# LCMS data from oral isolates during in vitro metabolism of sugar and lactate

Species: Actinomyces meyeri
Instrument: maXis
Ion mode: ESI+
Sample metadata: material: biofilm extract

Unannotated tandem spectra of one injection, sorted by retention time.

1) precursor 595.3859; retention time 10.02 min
(327.232, 999)
(132.098, 647)
(504.557, 597)
(183.037, 590)
(293.944, 565)
(368.805, 483)
(225.016, 475)
(226.184, 475)
(504.870, 467)
(198.972, 458)
(410.168, 458)
(551.993, 442)
(328.225, 434)
(383.943, 434)

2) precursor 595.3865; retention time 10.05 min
(595.382, 999)
(327.228, 420)
(328.226, 94)
(329.232, 93)
(136.936, 84)
(592.578, 78)
(331.172, 76)
(292.159, 75)
(553.303, 73)
(523.300, 72)
(111.041, 68)
(285.997, 64)
(291.224, 61)
(465.259, 61)

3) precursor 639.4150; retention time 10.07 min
(328.231, 999)
(327.227, 827)
(337.103, 716)
(339.187, 449)
(553.294, 439)
(321.210, 368)
(171.064, 338)
(294.186, 338)
(308.034, 338)
(202.086, 328)
(337.174, 323)
(113.070, 318)
(636.392, 313)
(637.335, 303)

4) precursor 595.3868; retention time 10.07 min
(595.379, 999)
(327.229, 297)
(328.230, 91)
(593.237, 79)
(314.978, 72)
(510.265, 69)
(465.261, 68)
(188.106, 67)
(343.211, 67)
(487.550, 64)
(509.270, 60)
(207.036, 59)
(494.270, 58)
(227.125, 57)

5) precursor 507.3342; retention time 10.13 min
(507.328, 999)
(171.064, 135)
(440.523, 88)
(183.101, 83)
(243.126, 83)
(184.069, 80)
(466.883, 78)
(437.246, 77)
(347.249, 75)
(127.035, 71)
(270.313, 71)
(357.176, 71)
(226.044, 70)
(459.196, 70)

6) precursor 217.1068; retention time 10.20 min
(217.105, 999)
(196.976, 101)
(195.123, 90)
(215.140, 87)
(205.074, 84)
(197.132, 80)
(119.008, 75)
(141.051, 74)
(146.993, 68)
(191.969, 66)
(135.931, 51)
(211.012, 51)
(134.887, 50)

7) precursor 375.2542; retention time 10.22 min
(375.250, 999)
(362.007, 157)
(316.945, 137)
(294.999, 131)
(278.943, 125)
(232.923, 119)
(317.913, 117)
(236.919, 111)
(327.094, 111)
(333.939, 111)
(373.212, 107)
(272.913, 103)
(181.026, 101)
(363.064, 101)

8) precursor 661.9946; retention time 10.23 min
(659.985, 999)
(327.220, 230)
(244.182, 218)
(659.386, 212)
(328.226, 190)
(271.170, 181)
(341.227, 172)
(306.987, 164)
(365.118, 158)
(407.898, 158)
(361.072, 155)
(441.882, 155)
(659.508, 152)
(137.131, 149)

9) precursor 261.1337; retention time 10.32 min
(261.130, 999)
(218.131, 197)
(243.231, 182)
(190.167, 177)
(218.108, 163)
(113.988, 160)
(118.921, 148)
(217.142, 146)
(259.129, 146)
(128.060, 143)
(247.008, 143)
(133.097, 139)
(187.997, 134)
(221.199, 129)

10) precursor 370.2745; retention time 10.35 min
(327.228, 999)
(328.230, 291)
(370.270, 252)
(327.090, 189)
(329.244, 184)
(147.126, 153)
(289.972, 136)
(366.172, 131)
(320.067, 123)
(201.080, 121)
(349.009, 115)
(168.078, 114)
(328.998, 112)
(357.997, 110)

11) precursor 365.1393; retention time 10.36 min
(365.135, 999)
(327.229, 366)
(325.214, 137)
(133.087, 122)
(332.718, 117)
(282.177, 111)
(303.208, 111)
(229.956, 106)
(245.998, 103)
(298.180, 103)
(362.344, 103)
(299.202, 101)
(322.021, 94)
(239.102, 90)

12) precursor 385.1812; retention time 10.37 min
(327.228, 999)
(385.177, 786)
(343.229, 227)
(345.237, 179)
(282.160, 173)
(303.132, 151)
(317.140, 149)
(243.939, 137)
(271.318, 137)
(267.991, 135)
(329.242, 127)
(293.259, 121)
(298.878, 121)
(326.226, 115)

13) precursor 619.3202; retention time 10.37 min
(540.002, 999)
(477.985, 609)
(558.015, 551)
(393.970, 461)
(331.956, 460)
(455.985, 428)
(413.977, 417)
(415.970, 403)
(351.958, 298)
(430.238, 255)
(475.993, 240)
(619.318, 227)
(269.936, 200)
(247.928, 184)

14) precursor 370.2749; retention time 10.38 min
(327.229, 999)
(328.233, 579)
(349.009, 275)
(326.076, 199)
(184.080, 192)
(269.123, 166)
(338.988, 161)
(321.239, 152)
(313.214, 142)
(362.136, 142)
(325.333, 140)
(346.015, 138)
(355.947, 138)
(171.118, 135)

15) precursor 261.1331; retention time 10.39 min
(261.130, 999)
(259.280, 115)
(227.131, 99)
(258.092, 96)
(195.037, 92)
(201.936, 83)
(168.089, 79)
(135.081, 77)
(101.947, 76)
(95.084, 75)
(133.929, 75)
(192.022, 73)
(258.274, 73)
(134.049, 70)

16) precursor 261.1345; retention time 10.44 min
(207.036, 999)
(216.928, 925)
(259.286, 777)
(200.934, 765)
(226.912, 752)
(133.099, 716)
(220.891, 691)
(225.040, 654)
(128.062, 580)
(214.916, 543)
(187.986, 530)
(181.111, 481)
(218.937, 481)
(189.019, 456)

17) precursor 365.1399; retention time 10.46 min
(365.135, 999)
(327.229, 878)
(323.200, 203)
(325.212, 121)
(317.200, 108)
(346.982, 105)
(136.926, 100)
(289.177, 95)
(287.315, 93)
(221.877, 92)
(237.109, 83)
(148.040, 82)
(346.267, 80)
(149.134, 75)

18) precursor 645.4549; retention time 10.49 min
(327.227, 999)
(341.207, 440)
(328.232, 391)
(342.211, 373)
(343.204, 368)
(344.226, 250)
(575.858, 217)
(315.229, 184)
(329.243, 171)
(328.185, 164)
(502.971, 156)
(627.648, 153)
(339.193, 148)
(526.841, 148)

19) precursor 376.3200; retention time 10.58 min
(376.318, 999)
(288.926, 170)
(219.049, 158)
(323.182, 143)
(353.900, 143)
(171.074, 141)
(211.120, 136)
(277.016, 131)
(357.402, 131)
(171.116, 129)
(329.991, 124)
(374.194, 122)
(312.894, 120)
(300.115, 117)

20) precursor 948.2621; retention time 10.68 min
(327.229, 999)
(328.232, 268)
(325.213, 207)
(644.014, 121)
(323.275, 87)
(662.348, 78)
(302.090, 73)
(326.208, 71)
(654.779, 71)
(878.859, 69)
(731.122, 66)
(864.785, 66)
(331.261, 63)
(863.071, 63)

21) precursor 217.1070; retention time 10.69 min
(217.104, 999)
(213.021, 134)
(207.028, 126)
(173.120, 120)
(169.099, 118)
(174.110, 111)
(143.067, 109)
(165.096, 107)
(165.025, 105)
(215.097, 99)
(194.026, 95)
(105.067, 80)
(144.081, 63)
(157.047, 59)

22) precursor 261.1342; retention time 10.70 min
(261.132, 999)
(207.033, 228)
(189.159, 143)
(258.278, 120)
(216.193, 106)
(222.189, 104)
(230.929, 104)
(259.177, 102)
(158.991, 100)
(259.286, 96)
(218.081, 86)
(245.119, 86)
(137.050, 84)
(245.153, 75)

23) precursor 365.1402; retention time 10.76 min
(327.228, 999)
(323.204, 582)
(363.245, 539)
(292.016, 481)
(195.042, 438)
(322.185, 431)
(173.058, 424)
(233.905, 417)
(325.207, 410)
(278.893, 388)
(101.949, 381)
(240.863, 374)
(341.204, 374)
(322.124, 366)

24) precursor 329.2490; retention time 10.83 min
(327.229, 999)
(286.310, 159)
(302.941, 105)
(193.074, 104)
(277.983, 95)
(155.001, 94)
(109.106, 90)
(209.040, 85)
(141.889, 83)
(165.122, 83)
(149.126, 80)
(190.986, 79)
(273.279, 79)
(284.233, 79)

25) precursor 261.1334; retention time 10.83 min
(261.130, 999)
(259.276, 258)
(222.180, 185)
(150.007, 132)
(215.070, 132)
(228.140, 132)
(254.041, 130)
(201.970, 128)
(251.785, 120)
(107.084, 110)
(242.062, 97)
(179.143, 93)
(231.165, 93)
(189.022, 91)

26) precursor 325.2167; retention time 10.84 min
(286.312, 999)
(279.060, 870)
(244.910, 813)
(285.276, 799)
(171.079, 771)
(323.166, 756)
(267.275, 742)
(290.243, 714)
(95.086, 699)
(101.949, 699)
(160.924, 699)
(323.032, 685)
(304.207, 642)
(174.877, 628)

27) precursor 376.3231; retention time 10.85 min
(376.318, 999)
(189.019, 111)
(157.087, 67)
(252.221, 60)
(251.955, 59)
(168.140, 57)
(366.755, 57)
(263.023, 56)
(275.950, 54)
(337.158, 51)
(273.144, 50)
(117.075, 49)
(256.971, 49)
(151.109, 48)

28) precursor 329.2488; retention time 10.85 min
(329.245, 999)
(327.230, 808)
(164.024, 86)
(286.011, 86)
(259.238, 84)
(286.309, 84)
(147.114, 82)
(287.310, 78)
(307.946, 78)
(312.011, 75)
(327.159, 74)
(289.116, 73)
(327.375, 73)
(157.094, 70)

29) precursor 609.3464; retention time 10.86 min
(293.173, 999)
(576.660, 970)
(299.088, 941)
(419.258, 898)
(424.207, 898)
(113.129, 868)
(219.987, 868)
(307.262, 854)
(414.913, 854)
(561.200, 839)
(329.240, 810)
(259.023, 796)
(466.423, 796)
(184.075, 782)

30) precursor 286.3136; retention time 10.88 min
(286.310, 999)
(227.177, 51)
(157.103, 44)
(178.978, 43)
(158.888, 37)
(171.113, 37)
(226.987, 37)
(240.974, 37)
(207.102, 36)
(156.093, 36)
(241.936, 34)
(173.108, 33)
(134.102, 33)
(160.924, 33)

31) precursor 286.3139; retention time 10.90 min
(269.224, 999)
(135.118, 943)
(178.167, 596)
(259.248, 596)
(177.967, 564)
(135.080, 556)
(155.086, 540)
(204.171, 532)
(284.344, 532)
(187.145, 516)
(156.982, 508)
(115.053, 500)
(203.148, 492)
(101.061, 484)

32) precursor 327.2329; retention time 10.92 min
(327.231, 999)
(286.309, 411)
(325.215, 325)
(189.019, 174)
(235.934, 159)
(265.135, 154)
(193.913, 151)
(227.071, 151)
(230.953, 140)
(175.148, 135)
(280.058, 130)
(275.147, 127)
(165.992, 125)
(271.243, 122)

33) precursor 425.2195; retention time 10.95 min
(425.216, 999)
(313.207, 305)
(264.267, 190)
(295.194, 159)
(154.944, 151)
(185.113, 145)
(309.138, 129)
(407.697, 129)
(365.137, 113)
(385.180, 113)
(291.061, 111)
(417.817, 111)
(182.961, 109)
(183.975, 105)

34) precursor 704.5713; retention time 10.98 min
(184.072, 999)
(563.534, 285)
(644.011, 269)
(564.551, 267)
(684.003, 178)
(702.553, 166)
(339.307, 157)
(185.078, 152)
(562.512, 145)
(357.229, 143)
(642.296, 140)
(98.981, 133)
(320.198, 129)
(512.419, 124)

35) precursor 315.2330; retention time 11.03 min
(315.229, 999)
(275.210, 112)
(286.119, 109)
(93.074, 107)
(208.129, 105)
(167.045, 101)
(313.160, 97)
(105.071, 93)
(296.200, 90)
(293.917, 88)
(197.096, 86)
(193.085, 85)
(267.926, 85)
(271.207, 85)

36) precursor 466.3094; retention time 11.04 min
(371.708, 999)
(424.121, 831)
(396.971, 768)
(281.772, 694)
(421.159, 683)
(442.870, 673)
(225.046, 652)
(212.234, 631)
(277.221, 631)
(171.069, 610)
(419.808, 610)
(442.208, 600)
(365.860, 589)
(464.671, 589)

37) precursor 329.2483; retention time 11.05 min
(327.226, 999)
(327.304, 203)
(286.310, 186)
(268.934, 167)
(146.109, 144)
(271.239, 137)
(281.916, 131)
(205.907, 129)
(89.939, 122)
(149.131, 118)
(257.207, 118)
(309.301, 118)
(119.084, 114)
(240.875, 114)

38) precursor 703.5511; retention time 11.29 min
(184.072, 999)
(563.529, 205)
(185.074, 182)
(644.002, 147)
(414.050, 126)
(701.573, 121)
(585.430, 119)
(124.999, 115)
(393.174, 105)
(564.893, 105)
(466.007, 96)
(634.954, 96)
(464.882, 94)
(359.222, 91)

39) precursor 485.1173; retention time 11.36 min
(187.913, 999)
(296.303, 999)
(179.039, 968)
(206.927, 968)
(483.262, 876)
(426.313, 861)
(211.134, 845)
(252.145, 845)
(256.212, 845)
(441.296, 845)
(305.917, 830)
(437.178, 814)
(353.896, 799)
(365.175, 799)

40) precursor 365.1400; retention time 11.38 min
(263.204, 999)
(363.364, 853)
(289.095, 826)
(326.220, 826)
(341.245, 813)
(305.260, 773)
(309.208, 759)
(323.240, 759)
(270.096, 626)
(282.980, 626)
(342.242, 626)
(202.899, 613)
(333.903, 586)
(325.216, 573)

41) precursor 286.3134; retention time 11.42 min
(286.311, 999)
(204.035, 96)
(271.262, 96)
(147.118, 70)
(232.180, 65)
(203.183, 63)
(267.216, 62)
(227.185, 59)
(243.890, 58)
(284.210, 57)
(107.111, 56)
(190.991, 56)
(266.199, 56)
(201.891, 54)

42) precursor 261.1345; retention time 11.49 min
(135.060, 999)
(195.039, 960)
(129.990, 763)
(97.993, 749)
(190.969, 749)
(194.087, 736)
(244.064, 736)
(215.976, 697)
(216.922, 684)
(259.279, 684)
(204.922, 671)
(259.209, 671)
(259.094, 657)
(215.175, 644)

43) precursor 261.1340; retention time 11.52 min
(261.131, 999)
(259.201, 147)
(228.994, 129)
(202.061, 118)
(134.998, 108)
(259.270, 108)
(220.108, 91)
(247.211, 89)
(149.090, 84)
(101.951, 82)
(116.007, 82)
(151.109, 74)
(177.196, 69)
(243.225, 55)

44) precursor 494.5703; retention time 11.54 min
(494.566, 999)
(448.693, 179)
(480.653, 172)
(120.937, 155)
(421.314, 153)
(262.920, 148)
(339.186, 141)
(345.208, 141)
(232.174, 139)
(285.217, 122)
(355.962, 120)
(428.118, 120)
(189.159, 112)
(264.280, 110)

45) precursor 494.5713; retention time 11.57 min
(494.566, 999)
(430.898, 167)
(257.147, 160)
(337.209, 160)
(450.525, 160)
(428.947, 157)
(456.241, 157)
(216.981, 152)
(324.966, 152)
(472.097, 146)
(402.857, 144)
(426.037, 141)
(434.272, 141)
(262.933, 139)

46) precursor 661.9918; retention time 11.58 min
(659.979, 999)
(645.447, 153)
(295.177, 151)
(558.102, 139)
(233.154, 134)
(641.001, 134)
(646.651, 129)
(329.247, 122)
(445.311, 117)
(331.282, 115)
(332.261, 110)
(357.300, 110)
(514.282, 110)
(357.229, 108)

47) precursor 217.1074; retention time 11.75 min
(217.105, 999)
(205.136, 103)
(100.989, 76)
(156.081, 71)
(135.081, 70)
(128.049, 69)
(128.949, 64)
(181.157, 64)
(173.105, 56)
(174.094, 47)
(140.923, 41)
(143.084, 39)
(97.987, 38)
(176.101, 36)

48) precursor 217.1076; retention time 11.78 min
(158.051, 999)
(215.146, 860)
(133.971, 846)
(115.085, 721)
(133.070, 638)
(203.154, 624)
(205.136, 624)
(174.988, 611)
(116.969, 597)

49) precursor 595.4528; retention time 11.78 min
(309.219, 999)
(595.447, 191)
(310.221, 178)
(328.231, 165)
(378.286, 151)
(425.319, 140)
(593.228, 140)
(327.218, 127)
(463.223, 127)
(360.173, 125)
(519.335, 125)
(515.393, 122)
(573.673, 120)
(517.183, 116)

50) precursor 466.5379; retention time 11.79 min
(466.534, 999)
(215.976, 164)
(438.300, 164)
(237.088, 156)
(225.969, 154)
(267.213, 144)
(207.031, 140)
(179.050, 135)
(279.229, 132)
(215.891, 130)
(403.237, 123)
(262.917, 118)
(211.997, 116)
(324.999, 116)

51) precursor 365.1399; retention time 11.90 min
(365.135, 999)
(338.212, 228)
(229.079, 173)
(319.185, 144)
(337.200, 140)
(283.124, 138)
(233.927, 120)
(166.162, 118)
(256.923, 118)
(147.118, 114)
(238.856, 112)
(128.110, 108)
(313.017, 106)
(321.125, 106)

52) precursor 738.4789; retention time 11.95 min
(738.470, 999)
(184.071, 501)
(734.568, 355)
(226.951, 292)
(735.567, 289)
(597.492, 264)
(644.007, 246)
(308.303, 237)
(359.206, 215)
(396.955, 208)
(398.181, 208)
(204.089, 202)
(305.246, 190)
(554.371, 187)

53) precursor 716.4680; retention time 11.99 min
(184.074, 999)
(713.987, 343)
(133.079, 242)
(188.065, 231)
(377.052, 228)
(712.908, 228)
(185.073, 224)
(218.981, 224)
(457.701, 221)
(363.011, 217)
(480.287, 214)
(377.323, 200)
(337.111, 196)
(350.293, 196)

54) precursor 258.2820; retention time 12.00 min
(250.930, 999)
(217.905, 805)
(213.163, 736)
(133.113, 707)
(197.118, 680)
(131.082, 666)
(160.992, 666)
(201.165, 666)
(211.942, 638)
(241.970, 638)
(256.267, 624)
(186.962, 541)
(201.866, 430)
(164.039, 416)

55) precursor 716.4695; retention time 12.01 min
(184.073, 999)
(185.075, 414)
(575.524, 410)
(577.543, 341)
(713.982, 331)
(578.557, 322)
(714.258, 322)
(203.007, 272)
(195.039, 267)
(714.216, 267)
(226.951, 262)
(433.057, 258)
(229.001, 239)
(529.530, 239)

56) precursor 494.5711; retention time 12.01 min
(266.285, 999)
(357.026, 917)
(460.366, 917)
(271.308, 821)
(405.999, 753)
(341.881, 739)
(109.101, 725)
(438.334, 657)
(491.283, 643)
(268.953, 630)
(457.324, 630)
(385.239, 602)
(282.223, 588)
(313.013, 588)

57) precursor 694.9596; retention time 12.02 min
(691.563, 999)
(617.207, 786)
(691.079, 776)
(692.052, 766)
(435.812, 712)
(184.074, 691)
(525.836, 649)
(185.075, 638)
(571.282, 627)
(561.964, 606)
(582.852, 595)
(693.434, 595)
(324.884, 585)
(131.082, 574)

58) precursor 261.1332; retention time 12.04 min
(261.132, 999)
(259.288, 214)
(222.177, 137)
(105.067, 116)
(203.141, 97)
(133.063, 93)
(125.093, 92)
(239.065, 92)
(189.172, 87)
(257.226, 84)
(161.134, 80)
(222.200, 77)
(156.990, 76)
(259.123, 76)

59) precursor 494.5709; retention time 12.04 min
(494.565, 999)
(266.287, 100)
(289.119, 98)
(252.869, 85)
(412.323, 82)
(461.776, 82)
(482.077, 82)
(309.292, 80)
(492.373, 80)
(252.901, 77)
(315.285, 73)
(455.834, 70)
(133.099, 69)
(192.182, 67)

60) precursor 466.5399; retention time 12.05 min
(242.289, 999)
(360.195, 649)
(258.905, 599)
(301.295, 569)
(250.117, 550)
(395.050, 530)
(420.273, 519)
(423.933, 509)
(435.861, 489)
(354.844, 469)
(382.003, 449)
(427.291, 430)
(135.007, 410)
(464.967, 400)

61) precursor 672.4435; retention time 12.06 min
(669.955, 999)
(670.460, 791)
(298.166, 658)
(662.420, 575)
(158.011, 541)
(422.246, 541)
(365.134, 533)
(262.926, 524)
(560.333, 500)
(282.267, 491)
(164.009, 466)
(347.279, 458)
(669.435, 458)
(368.190, 449)

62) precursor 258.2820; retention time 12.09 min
(258.279, 999)
(97.066, 256)
(102.086, 248)
(201.131, 235)
(207.030, 215)
(216.954, 210)
(121.101, 182)
(154.130, 173)
(255.038, 173)
(219.108, 103)

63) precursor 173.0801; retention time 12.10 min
(173.078, 999)
(112.956, 259)
(140.953, 142)
(160.097, 131)
(135.107, 125)
(145.100, 119)
(131.064, 117)
(98.935, 112)
(143.999, 106)
(156.947, 78)
(125.129, 74)
(131.130, 72)

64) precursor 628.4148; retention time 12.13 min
(628.408, 999)
(513.799, 55)
(571.335, 51)
(596.222, 45)
(221.137, 43)
(432.759, 43)
(583.770, 42)
(453.250, 42)
(133.089, 41)
(397.276, 41)
(516.315, 41)
(144.076, 41)
(399.294, 41)
(219.120, 40)

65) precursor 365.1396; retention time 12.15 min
(365.136, 999)
(309.220, 188)
(196.044, 143)
(179.039, 133)
(175.156, 123)
(105.069, 121)
(235.201, 117)
(363.303, 117)
(195.039, 111)
(271.210, 111)
(163.075, 108)
(264.266, 108)
(277.102, 108)
(217.186, 106)

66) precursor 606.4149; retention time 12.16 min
(565.026, 999)
(508.777, 781)
(603.265, 724)
(603.921, 724)
(197.977, 666)
(324.927, 655)
(291.921, 643)
(439.359, 632)
(253.148, 609)
(306.178, 609)
(282.274, 597)
(481.226, 597)
(603.373, 597)
(604.412, 597)

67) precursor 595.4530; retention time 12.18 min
(309.219, 999)
(327.228, 150)
(310.222, 144)
(328.260, 106)
(124.052, 101)
(188.104, 98)
(210.117, 97)
(168.022, 90)
(148.008, 89)
(483.761, 88)
(283.834, 84)
(309.269, 81)
(175.096, 80)
(311.233, 76)

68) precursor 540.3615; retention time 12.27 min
(540.358, 999)
(257.214, 101)
(529.856, 80)
(534.764, 68)
(208.129, 63)
(313.270, 63)
(336.924, 60)
(536.099, 59)
(538.757, 57)
(529.365, 56)
(95.086, 53)
(239.241, 53)
(302.810, 53)
(243.154, 52)

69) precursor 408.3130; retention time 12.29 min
(250.177, 999)
(221.175, 610)
(236.159, 214)
(266.174, 195)
(206.152, 170)
(222.178, 127)
(251.183, 127)
(406.290, 106)
(362.302, 102)
(178.119, 101)
(150.089, 100)
(220.166, 97)
(248.162, 78)
(192.134, 75)

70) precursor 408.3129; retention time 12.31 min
(250.177, 999)
(221.174, 334)
(266.174, 331)
(251.181, 171)
(178.121, 163)
(406.292, 160)
(236.162, 160)
(222.176, 142)
(206.151, 135)
(192.133, 120)
(150.088, 118)
(363.303, 115)
(264.268, 107)
(164.101, 90)

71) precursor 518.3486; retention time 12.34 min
(518.341, 999)
(515.394, 52)
(516.321, 48)
(162.057, 44)
(477.270, 39)
(477.329, 33)
(513.700, 32)
(185.054, 31)
(398.475, 29)
(234.076, 29)
(478.941, 29)
(515.831, 29)
(276.155, 28)
(476.322, 26)

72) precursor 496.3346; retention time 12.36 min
(494.565, 999)
(496.329, 868)

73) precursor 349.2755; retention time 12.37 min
(349.272, 999)
(289.262, 168)
(311.238, 161)
(310.220, 116)
(329.249, 106)
(241.147, 102)
(347.294, 99)
(150.124, 77)
(264.950, 77)
(162.143, 74)
(264.261, 74)
(347.253, 71)
(301.217, 70)
(309.121, 64)

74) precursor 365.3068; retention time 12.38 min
(365.303, 999)
(309.219, 40)
(184.075, 40)
(207.036, 36)
(327.184, 36)
(325.218, 35)
(264.267, 34)
(148.117, 34)
(278.857, 33)
(143.079, 32)
(184.905, 31)
(240.242, 31)
(335.140, 31)
(363.056, 30)

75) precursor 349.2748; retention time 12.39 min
(309.218, 999)
(310.224, 720)
(311.231, 450)
(289.255, 425)
(327.229, 425)
(332.784, 380)
(149.024, 355)
(172.120, 290)
(309.268, 290)
(301.208, 280)
(333.270, 280)
(239.096, 260)
(263.844, 240)
(137.115, 235)

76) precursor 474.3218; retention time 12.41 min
(474.315, 999)
(471.316, 31)
(236.160, 30)
(269.231, 29)
(151.087, 28)
(304.162, 28)
(336.938, 27)
(141.991, 27)
(162.055, 27)
(468.170, 27)
(262.923, 26)
(200.951, 25)
(471.820, 25)
(320.850, 24)

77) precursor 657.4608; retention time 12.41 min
(657.451, 999)
(616.178, 206)
(617.168, 190)
(356.207, 158)
(236.215, 149)
(376.048, 135)
(408.304, 133)
(497.448, 133)
(526.933, 133)
(261.216, 131)
(600.018, 128)
(264.935, 117)
(558.178, 115)
(267.164, 112)

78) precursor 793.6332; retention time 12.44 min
(408.308, 999)
(221.173, 956)
(250.178, 742)
(184.073, 678)
(266.173, 647)
(409.309, 450)
(362.300, 431)
(236.162, 334)
(206.153, 332)
(251.183, 325)
(222.177, 315)
(248.164, 245)
(790.605, 222)
(178.116, 199)

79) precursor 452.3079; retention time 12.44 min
(452.302, 999)
(201.162, 88)
(391.262, 86)
(450.278, 74)
(449.305, 68)
(315.006, 65)
(322.246, 64)
(424.650, 62)
(255.131, 61)
(450.325, 61)
(408.006, 59)
(247.020, 56)
(343.222, 56)
(383.311, 55)

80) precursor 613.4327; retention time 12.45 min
(613.428, 999)
(337.111, 205)
(231.244, 203)
(326.215, 180)
(406.966, 180)
(156.044, 178)
(327.233, 169)
(557.168, 158)
(203.089, 153)
(269.871, 153)
(410.853, 150)
(226.952, 144)
(347.097, 142)
(347.260, 142)

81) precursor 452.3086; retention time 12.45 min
(452.303, 999)
(301.208, 71)
(329.178, 44)
(135.003, 43)
(171.066, 41)
(246.220, 41)
(449.335, 38)
(355.321, 37)
(137.064, 36)
(401.093, 36)
(409.221, 36)
(413.844, 36)
(109.099, 34)
(133.092, 34)

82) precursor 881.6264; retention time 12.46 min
(881.618, 999)
(494.564, 211)
(495.568, 153)
(135.000, 127)
(177.055, 89)
(412.881, 85)
(496.835, 73)
(200.962, 69)
(610.929, 69)
(195.039, 65)
(407.034, 65)
(566.360, 65)
(250.183, 60)
(471.228, 60)

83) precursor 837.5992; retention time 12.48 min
(837.588, 999)
(184.072, 254)
(835.658, 101)
(652.606, 55)
(776.581, 47)
(653.601, 43)
(177.053, 35)
(784.000, 35)
(697.992, 34)
(391.904, 32)
(420.900, 32)
(442.435, 32)
(643.094, 32)
(777.595, 32)

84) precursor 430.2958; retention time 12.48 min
(226.949, 999)
(427.341, 967)
(428.312, 612)
(261.122, 559)
(291.041, 559)
(222.183, 548)
(167.043, 537)
(248.935, 537)
(362.931, 516)
(278.943, 494)
(159.969, 484)
(418.346, 484)
(295.933, 473)
(338.783, 473)

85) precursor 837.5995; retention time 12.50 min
(184.073, 999)
(835.668, 593)
(653.606, 326)
(185.075, 240)
(652.601, 200)
(495.576, 158)
(125.002, 152)
(633.455, 138)
(244.979, 130)
(333.892, 130)
(226.960, 128)
(833.563, 128)
(269.162, 118)
(453.339, 116)

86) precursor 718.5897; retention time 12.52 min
(184.073, 999)
(577.552, 340)
(578.570, 164)
(575.549, 153)
(571.435, 151)
(217.110, 134)
(594.372, 123)
(166.059, 118)
(305.263, 114)
(587.338, 112)
(270.974, 110)
(308.297, 106)
(396.329, 106)
(584.919, 105)

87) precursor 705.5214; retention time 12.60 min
(705.512, 999)
(184.075, 71)
(563.537, 65)
(564.545, 43)
(399.191, 37)
(185.079, 34)
(400.201, 30)
(547.420, 30)
(137.131, 28)
(567.483, 28)
(552.400, 27)
(181.085, 27)
(297.184, 26)
(365.133, 26)

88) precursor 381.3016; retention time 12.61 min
(381.297, 999)
(352.262, 66)
(122.095, 59)
(191.011, 58)
(184.983, 53)
(189.007, 52)
(116.048, 51)
(165.017, 51)
(334.197, 51)
(151.150, 50)
(363.329, 49)
(379.345, 49)
(148.073, 49)
(116.976, 47)

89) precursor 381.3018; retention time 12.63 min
(381.296, 999)
(105.073, 144)
(349.742, 80)
(371.216, 68)
(195.042, 64)
(363.326, 64)
(226.148, 63)
(106.950, 62)
(155.016, 62)
(204.134, 60)
(379.262, 60)
(109.104, 57)
(176.984, 57)
(184.989, 57)

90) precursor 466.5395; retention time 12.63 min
(466.536, 999)
(270.116, 80)
(434.230, 76)
(265.096, 64)
(428.361, 63)
(242.295, 62)
(285.015, 62)
(449.297, 59)
(449.457, 57)
(463.342, 55)
(187.019, 53)
(183.042, 49)
(303.104, 45)
(364.161, 44)

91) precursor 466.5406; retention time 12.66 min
(463.325, 999)
(185.078, 871)
(251.122, 845)
(435.334, 807)
(195.046, 743)
(135.003, 730)
(262.175, 692)
(338.984, 679)
(464.359, 666)
(331.018, 602)
(301.367, 576)
(422.954, 551)
(270.316, 538)
(316.063, 525)
